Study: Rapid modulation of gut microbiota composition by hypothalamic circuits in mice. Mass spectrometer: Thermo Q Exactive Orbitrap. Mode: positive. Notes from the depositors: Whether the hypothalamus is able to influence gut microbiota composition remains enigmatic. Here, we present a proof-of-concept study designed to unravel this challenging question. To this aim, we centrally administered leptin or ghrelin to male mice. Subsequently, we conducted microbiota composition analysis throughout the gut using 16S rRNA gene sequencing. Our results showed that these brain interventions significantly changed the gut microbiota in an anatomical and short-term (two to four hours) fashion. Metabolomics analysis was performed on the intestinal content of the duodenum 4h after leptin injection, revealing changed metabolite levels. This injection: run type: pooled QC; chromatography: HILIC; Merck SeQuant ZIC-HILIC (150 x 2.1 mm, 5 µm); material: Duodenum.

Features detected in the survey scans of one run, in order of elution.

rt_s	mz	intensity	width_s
252	162.1276	1.7e5	13
252	104.0528	1.2e5	13
252	194.1539	8.3e4	10
252	204.1494	6.5e4	20
252	187.1075	3.8e4	29
255	312.1913	1.3e6	20
255	444.3831	7.6e5	16
255	496.2718	4.2e5	20
255	414.3361	3.7e5	13
255	514.2833	3.7e5	20
255	442.3675	1.5e5	20
255	139.0494	1.4e5	13
255	375.1868	1.3e5	16
255	496.3265	1.2e5	16
255	215.1387	1.0e5	16
255	387.1870	9.9e4	16
255	503.3149	9.1e4	29
255	326.1091	8.6e4	13
255	240.1955	8.2e4	16
255	247.1286	8.2e4	20
255	229.1181	8.1e4	20
255	332.2977	8.0e4	13
255	208.1694	6.1e4	16
255	661.3180	4.9e4	23
255	359.1920	4.7e4	20
255	348.1760	4.2e4	13
255	132.8256	4.1e4	16
255	187.1229	3.7e4	26
259	178.1337	1.6e6	13
259	226.1434	1.5e5	13
259	134.0600	1.4e5	13
259	158.0998	1.3e5	23
259	261.1078	1.2e5	13
259	513.3530	6.2e4	16
259	417.2339	5.7e4	16
259	601.3543	5.0e4	16
259	239.1386	5.0e4	16
259	440.3516	4.2e4	46
262	100.0756	1.0e6	20
262	534.3084	4.1e5	16
262	498.2885	2.0e5	46
262	320.1599	1.7e5	16
262	219.0974	1.4e5	13
262	284.2943	1.1e5	16
262	478.2606	5.2e4	16
265	155.1065	3.0e5	13
265	513.2998	2.4e5	13
265	312.1297	2.3e5	16
265	269.1005	2.0e5	16
265	166.0722	2.0e5	13
265	573.3555	1.0e5	13
265	615.3170	8.1e4	19
265	144.0654	7.1e4	29
265	163.1229	7.0e4	13
265	244.1287	6.6e4	13
265	427.2542	5.3e4	16
265	83.0709	3.7e4	75
268	74.0964	1.1e6	16
268	636.3420	4.8e5	16
268	404.1419	4.7e5	10
268	373.2076	2.5e5	23
268	792.5744	2.0e5	23
268	121.0396	2.0e5	13
268	174.1024	1.7e5	26
268	357.2129	1.5e5	19
268	372.3465	1.0e5	13
268	343.1972	9.9e4	23
268	794.5884	8.9e4	29
268	170.0743	6.9e4	10
268	197.0920	6.4e4	19
268	472.2757	5.6e4	36
272	100.0756	1.3e6	23
272	88.0392	6.8e5	23
272	160.1695	6.6e5	19
272	84.0574	5.9e5	42
272	650.3213	5.3e5	19
272	60.0446	4.6e5	32
272	272.1599	4.5e5	16
272	110.0348	4.3e5	16
272	764.5436	3.2e5	23
272	883.5534	2.5e5	16
272	361.1711	2.1e5	42
272	634.3268	2.1e5	13
272	290.1341	1.3e5	23
272	692.3662	1.2e5	10
272	138.0296	1.2e5	16
272	347.1344	1.0e5	19
272	342.2995	9.1e4	13
272	119.0330	8.5e4	16
272	300.2889	7.8e4	13
272	868.4570	7.8e4	19
272	239.1486	6.5e4	222
272	184.1332	5.1e4	39
272	583.3439	4.6e4	23
275	114.0662	1.5e6	163
275	137.0035	1.1e6	13
275	123.0552	1.1e6	13
275	137.0899	1.0e6	13
275	274.0806	8.2e5	13
275	154.0720	7.3e5	16
275	652.3372	7.1e5	23
275	766.5587	7.0e5	26
275	316.2113	6.3e5	19
275	885.5700	6.0e5	16
275	137.0544	5.8e5	13
275	108.0681	5.4e5	32
275	159.0276	4.9e5	16
275	67.0418	3.4e5	58
275	119.0351	3.2e5	13
275	98.0600	3.2e5	143
275	272.1850	2.1e5	16
275	150.1273	2.1e5	23
275	430.3674	2.0e5	36
275	175.0016	1.9e5	16
275	160.0616	1.8e5	16
275	190.1336	1.8e5	23
275	480.3532	1.5e5	13
275	79.9898	1.3e5	62
275	293.1852	1.2e5	16
275	401.2391	1.2e5	26
275	135.0663	1.1e5	13
275	151.0613	9.4e4	19
275	788.3735	8.9e4	13
275	90.0913	8.5e4	75
275	115.1229	8.4e4	19
275	182.1034	7.6e4	16
275	671.2179	7.2e4	16
275	69.0448	6.5e4	29
275	786.3583	6.2e4	13
275	577.5172	5.9e4	26
275	310.1392	5.5e4	26
275	177.1385	5.4e4	39
275	238.1435	4.7e4	39
275	502.2678	4.3e4	19
278	182.1538	3.8e5	23
278	387.2233	2.9e5	23
278	183.0915	2.8e5	19
278	83.0402	2.6e5	19
278	104.1069	2.3e5	52
278	137.0315	2.2e5	16
278	173.1072	1.5e5	26
278	81.0428	1.2e5	39
278	513.2663	7.6e4	23
278	494.3465	7.2e4	16
278	75.0998	6.5e4	294
278	428.3515	6.2e4	49
278	98.0713	5.6e4	32
278	226.1647	4.9e4	72
278	552.2066	4.6e4	23
281	272.0998	5.9e5	13
281	446.3988	5.0e5	23
281	432.2083	7.3e4	16
281	138.1278	6.9e4	16
281	397.2441	6.8e4	19
281	166.0654	6.1e4	29
281	360.1649	4.6e4	20
284	123.0552	1.3e6	26
284	160.1331	5.4e5	20
284	369.2127	1.9e5	20
284	331.0954	1.2e5	33
284	386.3623	1.1e5	23
284	151.1229	1.1e5	29
284	276.1008	9.1e4	23
284	749.5295	4.8e4	20
284	719.5396	3.8e4	29
288	267.0971	1.0e5	13
288	150.0774	1.0e5	13
288	589.3516	6.3e4	20
288	218.2112	5.4e4	13
291	172.0603	5.2e5	20
291	340.1248	3.3e5	16
291	171.0763	2.4e5	20
291	129.0658	1.6e5	20
291	84.0443	1.3e5	62
291	229.1697	1.2e5	16
291	147.0764	1.1e5	20
291	211.0688	1.1e5	13
291	273.1228	1.0e5	16
291	123.0854	7.5e4	49
291	676.3660	7.1e4	13
291	302.1706	5.5e4	23
291	389.1823	4.4e4	13
294	310.1645	9.3e5	16
294	358.3310	8.8e5	42
294	162.0582	7.5e5	69
294	247.1286	6.0e5	16
294	220.1000	5.9e5	16
294	229.1181	5.1e5	16
294	88.0757	3.5e5	43
294	168.0654	3.3e5	33
294	259.2013	2.6e5	20
294	371.2284	1.5e5	16
294	141.1133	1.4e5	52
294	334.1604	1.4e5	16
294	740.5211	1.2e5	16
294	503.2454	9.6e4	16
294	130.0610	9.0e4	33
294	150.0550	8.6e4	23
294	144.0654	8.3e4	30
294	430.2289	8.3e4	16
294	520.2725	7.3e4	20
294	543.3136	7.2e4	20
294	184.0604	7.0e4	20
294	240.1955	6.2e4	23
294	182.0811	5.6e4	23
294	170.0811	5.4e4	13
294	390.3209	5.3e4	20
294	474.2554	5.2e4	13
294	111.0553	5.2e4	23
294	419.2131	5.1e4	16
294	199.1440	5.0e4	13
294	143.0814	4.7e4	23
294	415.2186	4.6e4	16
294	526.2648	4.6e4	20
294	187.1076	4.5e4	20
294	132.0768	4.2e4	20
294	492.2115	4.0e4	13
294	559.3079	3.9e4	13
298	146.9803	1.4e6	43
298	100.0756	1.2e6	42
298	74.0964	1.2e6	49
298	206.0845	7.4e5	16
298	512.4672	5.2e5	13
298	120.0807	3.0e5	16
298	432.3831	2.7e5	16
298	67.0418	2.6e5	16
298	208.0637	1.7e5	16
298	498.3246	1.6e5	33
298	409.2440	1.3e5	16
298	405.1975	1.2e5	13
298	274.1393	1.2e5	16
298	136.1121	1.1e5	26
298	174.1851	1.1e5	16
298	291.1005	1.1e5	16
298	258.1445	9.5e4	30
298	423.2329	8.1e4	13
298	428.2498	7.7e4	20
298	192.1382	7.6e4	16
298	131.0162	7.5e4	46
298	176.1644	7.4e4	16
298	470.2601	7.3e4	49
298	444.2449	6.5e4	16
298	269.1493	6.5e4	13
298	716.5209	5.7e4	23
298	105.9534	5.7e4	46
298	332.1447	5.6e4	13
298	148.0368	5.3e4	23
298	458.2610	5.3e4	16
298	123.1167	5.2e4	13
298	109.1011	5.1e4	13
298	95.0562	5.0e4	13
298	372.2852	4.7e4	20
298	151.1117	4.5e4	13
301	484.4358	6.0e5	13
301	333.2168	2.2e5	16
301	156.1383	1.2e5	20
301	124.0757	1.0e5	49
301	222.1123	9.3e4	13
301	140.1068	4.6e4	26
301	223.1440	4.5e4	33
301	126.1277	4.2e4	43
304	194.1539	1.0e6	16
304	472.3417	5.4e5	13
304	60.0447	4.5e5	26
304	214.1799	3.9e5	16
304	293.1127	2.9e5	13
304	166.1225	2.9e5	16
304	82.0526	7.5e4	252
304	466.3160	6.6e4	13
304	286.2372	5.5e4	13
307	450.3578	1.6e6	13
307	446.3258	1.3e6	13
307	342.2634	1.3e6	10
307	442.3884	1.3e6	13
307	245.0765	8.1e5	16
307	113.0344	5.1e5	16
307	138.0912	4.2e5	20
307	440.3724	4.1e5	13
307	316.2114	4.0e5	13
307	176.1181	3.3e5	23
307	514.2828	3.2e5	33
307	777.3945	2.7e5	16
307	110.0348	2.4e5	16
307	180.1381	2.2e5	26
307	105.0423	2.1e5	78
307	243.1701	1.9e5	13
307	541.1958	1.6e5	16
307	236.1643	1.2e5	23
307	558.2218	9.7e4	16
307	683.3417	9.3e4	13
307	794.4196	7.4e4	13
307	97.0634	3.8e4	81
311	84.0807	1.2e6	52
311	84.0573	9.0e5	20
311	685.3579	8.0e5	16
311	185.1072	7.7e5	13
311	82.0481	7.6e5	69
311	414.3213	7.0e5	13
311	83.0580	6.5e5	46
311	108.0681	5.9e5	49
311	146.1538	5.2e5	16
311	668.3314	3.9e5	13
311	154.0376	3.8e5	16
311	139.0613	3.5e5	16
311	83.0808	2.9e5	20
311	114.0913	2.2e5	81
311	257.1128	1.8e5	20
311	83.0559	1.5e5	33
311	190.1072	1.5e5	13
311	85.0241	8.9e4	16
311	300.3255	8.6e4	23
311	151.0614	8.2e4	20
311	60.0807	7.7e4	16
311	144.1382	7.2e4	36
311	71.0604	5.0e4	235
311	168.1230	4.8e4	49
311	420.3317	3.7e4	56
314	85.0275	9.1e5	16
314	410.2894	8.1e5	10
314	83.0630	7.6e5	23
314	412.3414	7.6e5	13
314	286.3101	6.6e5	16
314	102.0913	5.5e5	26
314	79.0291	5.2e5	72
314	420.3101	4.4e5	13
314	67.0418	3.6e5	16
314	85.0257	3.4e5	16
314	83.0404	2.6e5	23
314	64.0160	2.2e5	65
314	410.3263	1.2e5	13
314	164.1069	1.1e5	20
314	60.0794	8.6e4	16
314	141.1022	8.6e4	16
314	152.1069	7.8e4	49
314	294.2271	7.8e4	52
314	222.1487	6.1e4	20
314	174.1488	4.6e4	16
317	123.0552	8.5e5	69
317	392.2791	7.7e5	13
317	384.3114	4.2e5	13
317	196.1695	4.2e5	13
317	83.0400	3.1e5	36
317	434.2031	2.2e5	16
317	66.0340	1.8e5	288
317	277.1543	1.7e5	16
317	239.1176	1.3e5	10
317	272.2944	9.8e4	29
317	81.0424	8.9e4	39
317	519.1127	8.6e4	16
317	284.2944	7.7e4	13
317	96.0574	6.3e4	199
317	127.0865	5.3e4	69
321	74.0964	1.1e6	10
321	470.3470	1.0e6	13
321	83.0577	7.3e5	39
321	124.1120	2.4e5	16
321	201.1135	1.6e5	13
321	200.1070	1.5e5	16
321	149.1073	1.0e5	20
321	95.0563	5.5e4	79
321	390.2645	5.3e4	13
324	356.2791	1.6e6	13
324	137.0458	1.5e6	20
324	358.2947	1.4e6	13
324	180.1018	1.2e6	16
324	366.2635	1.0e6	13
324	444.3317	8.1e5	13
324	200.1644	7.3e5	16
324	442.3158	4.8e5	10
324	67.0418	3.0e5	23
324	156.0588	2.1e5	16
324	354.2634	1.7e5	10
324	245.1646	1.2e5	10
324	133.1052	1.1e5	16
324	357.2127	9.9e4	36
324	175.0712	9.8e4	20
324	266.1742	9.5e4	20
324	253.0929	8.5e4	13
324	128.1433	6.9e4	59
324	278.1420	6.7e4	13
324	100.1120	5.7e4	42
324	264.1262	5.4e4	13
324	343.1973	4.9e4	13
324	233.1131	4.2e4	10
324	86.0235	4.2e4	196
324	148.1121	4.0e4	26
327	382.2584	7.0e5	13
327	438.3210	6.2e5	13
327	170.1174	4.4e5	39
327	240.1955	3.0e5	13
327	224.1279	2.2e5	13
327	328.2477	2.1e5	19
327	222.1850	1.2e5	13
327	150.0581	9.3e4	13
327	163.1229	9.2e4	26
327	106.0525	7.9e4	85
327	358.2703	7.4e4	13
327	345.1301	6.9e4	16
327	470.2603	6.8e4	13
327	178.1225	5.8e4	36
